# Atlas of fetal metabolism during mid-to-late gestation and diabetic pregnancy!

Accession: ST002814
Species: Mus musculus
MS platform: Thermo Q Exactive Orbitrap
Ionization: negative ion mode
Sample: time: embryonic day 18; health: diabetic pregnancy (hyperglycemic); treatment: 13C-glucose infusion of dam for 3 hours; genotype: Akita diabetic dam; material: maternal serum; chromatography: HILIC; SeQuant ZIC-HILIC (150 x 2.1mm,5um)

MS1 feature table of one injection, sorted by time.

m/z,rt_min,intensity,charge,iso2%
260.998,8.55,1.2e5,-,-
190.991,8.55,1.2e5,-,-
175.023,8.55,1.1e5,-,-
258.037,8.55,1.0e5,-,-
229.092,8.55,8.0e4,-,-
103.997,8.55,7.2e4,-,-
521.055,8.55,6.0e4,-,-
431.041,8.55,5.1e4,-,-
569.052,8.55,4.8e4,-,-
255.059,8.55,4.7e4,-,-
425.103,8.55,4.7e4,-,-
178.033,8.55,4.0e4,-,-
174.050,8.55,3.8e4,-,-
238.975,8.55,3.4e4,-,-
204.050,8.55,3.4e4,-,-
468.956,8.55,3.2e4,-,-
365.051,8.55,3.1e4,-,-
191.000,8.55,2.8e4,-,-
449.051,8.55,2.8e4,-,-
178.070,8.55,2.3e4,-,-
249.148,8.55,2.1e4,-,-
253.049,8.61,1.7e5,-,-
372.969,8.61,1.3e5,-,-
429.967,8.61,1.1e5,-,-
191.045,8.61,9.3e4,-,-
147.047,8.61,8.7e4,-,-
147.075,8.61,8.3e4,-,-
335.137,8.61,8.1e4,-,-
189.050,8.61,5.8e4,-,-
260.992,8.61,5.3e4,-,-
147.024,8.61,4.9e4,-,-
168.048,8.61,4.1e4,-,-
593.170,8.61,4.0e4,-,-
567.138,8.61,4.0e4,-,-
209.109,8.61,4.0e4,-,-
339.055,8.61,3.9e4,-,-
251.002,8.61,3.7e4,-,-
361.016,8.61,2.9e4,-,-
94.989,8.61,2.7e4,-,-
168.989,8.61,2.6e4,-,-
147.036,8.61,2.2e4,-,-
402.105,8.61,2.2e4,-,-
125.023,8.61,2.0e4,-,-
185.075,8.66,4.5e5,-,-
223.044,8.66,2.1e5,-,-
563.184,8.66,1.4e5,-,-
545.174,8.66,1.4e5,-,-
152.979,8.66,9.2e4,-,-
189.003,8.66,8.2e4,-,-
667.206,8.66,6.6e4,-,-
549.128,8.66,5.5e4,-,-
212.039,8.66,5.1e4,-,-
123.047,8.66,4.7e4,-,-
184.071,8.66,4.3e4,-,-
249.006,8.66,4.2e4,-,-
293.012,8.66,4.0e4,-,-
544.170,8.66,3.2e4,-,-
120.028,8.66,3.2e4,-,-
238.126,8.66,3.1e4,-,-
151.042,8.66,2.8e4,-,-
562.181,8.66,2.7e4,-,-
149.053,8.66,2.7e4,-,-
129.992,8.66,2.6e4,-,-
261.072,8.71,3.6e5,1,-
100.984,8.71,2.5e5,-,-
398.129,8.71,1.9e5,-,-
352.144,8.71,1.7e5,-,-
294.082,8.71,1.2e5,-,-
382.994,8.71,9.3e4,-,-
364.983,8.71,8.2e4,-,-
375.130,8.71,7.5e4,-,-
172.956,8.71,6.7e4,-,-
213.000,8.71,4.9e4,-,-
198.953,8.71,4.4e4,-,-
467.956,8.71,3.2e4,-,-
355.152,8.71,2.7e4,-,-
95.003,8.71,2.6e4,-,-
265.032,8.71,2.4e4,-,-
243.507,8.71,1.9e4,-,-
140.010,8.77,4.9e5,-,-
160.023,8.77,4.6e5,-,-
403.072,8.77,1.3e5,-,-
385.061,8.77,1.3e5,-,-
239.033,8.77,8.7e4,-,-
260.088,8.77,8.1e4,-,-
167.056,8.77,5.0e4,-,-
116.958,8.77,4.6e4,-,-
319.113,8.77,3.9e4,-,-
94.991,8.77,3.4e4,-,-
266.087,8.77,2.9e4,-,-
355.087,8.77,2.0e4,-,-
135.028,8.82,3.6e5,-,-
102.026,8.82,3.5e5,-,-
451.124,8.82,2.3e5,-,-
103.030,8.82,1.6e5,-,-
259.012,8.82,1.3e5,-,-
199.054,8.82,7.0e4,-,-
196.044,8.82,6.2e4,-,-
149.026,8.82,5.3e4,-,-
496.105,8.82,4.0e4,-,-
219.061,8.82,3.4e4,-,-
208.017,8.82,2.2e4,-,-
254.912,8.87,4.3e5,-,-
242.990,8.87,1.7e5,-,-
274.140,8.87,1.5e5,1,-
455.079,8.87,8.4e4,-,-
236.901,8.87,8.4e4,-,-
352.889,8.87,8.3e4,-,-
359.048,8.87,8.2e4,-,-
210.006,8.87,7.1e4,-,-
261.027,8.87,6.6e4,-,-
237.987,8.87,6.5e4,-,-
326.987,8.87,5.3e4,-,-
145.006,8.87,3.6e4,-,-
246.072,8.87,2.5e4,-,-
96.942,8.93,5.2e5,-,-
334.878,8.93,4.4e5,-,-
221.059,8.93,3.3e5,-,-
96.971,8.93,2.8e5,-,-
194.973,8.93,2.4e5,-,-
194.871,8.93,2.3e5,-,-
291.011,8.93,1.9e5,-,-
194.935,8.93,1.8e5,-,-
601.136,8.93,1.5e5,-,-
170.995,8.93,1.4e5,-,-
342.988,8.93,1.4e5,-,-
432.854,8.93,1.2e5,-,-
427.005,8.93,1.2e5,-,-
292.787,8.93,1.0e5,-,-
386.972,8.93,9.3e4,-,-
699.112,8.93,8.4e4,-,-
333.058,8.93,7.0e4,-,-
194.995,8.93,6.8e4,-,-
194.931,8.93,6.7e4,-,-
319.035,8.93,6.5e4,-,-
525.940,8.93,6.0e4,-,-
217.118,8.93,4.5e4,-,-
274.002,8.93,3.8e4,-,-
205.158,8.93,3.5e4,-,-
359.060,8.93,2.8e4,-,-
298.022,8.93,2.3e4,-,-
115.002,8.98,5.1e5,-,-
586.851,8.98,3.6e5,-,-
510.859,8.98,2.8e5,-,-
158.924,8.98,2.7e5,-,-
684.828,8.98,1.5e5,-,-
496.860,8.98,1.5e5,-,-
118.950,8.98,1.3e5,-,-
308.056,8.98,1.3e5,-,-
178.939,8.98,1.1e5,-,-
706.811,8.98,1.1e5,-,-
220.882,8.98,1.0e5,-,-
398.884,8.98,1.0e5,-,-
782.805,8.98,9.0e4,-,-
277.032,8.98,8.7e4,-,-
318.859,8.98,6.8e4,-,-
601.986,8.98,6.3e4,-,-
196.893,8.98,5.6e4,-,-
180.951,8.98,5.3e4,-,-
495.864,8.98,5.0e4,-,-
806.749,8.98,4.8e4,-,-
537.039,8.98,4.7e4,-,-
490.879,8.98,4.2e4,-,-
398.825,8.98,4.2e4,-,-
73.231,8.98,4.2e4,-,-
732.719,8.98,2.6e4,-,-
96.971,9.04,3.4e5,-,-
341.086,9.04,3.2e5,1,14
140.916,9.04,2.3e5,-,-
194.977,9.04,1.6e5,-,-
194.875,9.04,1.4e5,-,-
96.972,9.04,1.2e5,-,-
96.955,9.04,1.1e5,-,-
439.063,9.04,9.9e4,1,-
510.842,9.04,9.7e4,-,-
412.868,9.04,9.4e4,-,-
401.067,9.04,8.5e4,-,-
122.905,9.04,8.1e4,-,-
292.981,9.04,7.4e4,-,-
105.018,9.04,6.9e4,-,-
136.960,9.04,6.8e4,-,-
238.893,9.04,6.8e4,-,-
467.089,9.04,6.5e4,-,-
292.793,9.04,6.3e4,-,-
170.039,9.04,6.3e4,-,-
176.996,9.04,5.8e4,-,-
78.976,9.04,5.3e4,-,-
347.106,9.04,5.1e4,-,-
344.096,9.04,4.8e4,-,-
804.784,9.04,4.8e4,-,-
300.849,9.04,4.7e4,-,-
652.753,9.04,4.1e4,-,-
129.090,9.04,4.0e4,-,-
336.869,9.04,3.7e4,-,-
246.960,9.04,3.2e4,-,-
397.888,9.04,2.9e4,-,-
902.758,9.04,2.9e4,-,-
107.048,9.04,2.7e4,-,-
414.884,9.04,2.4e4,-,-
517.174,9.04,2.3e4,-,-
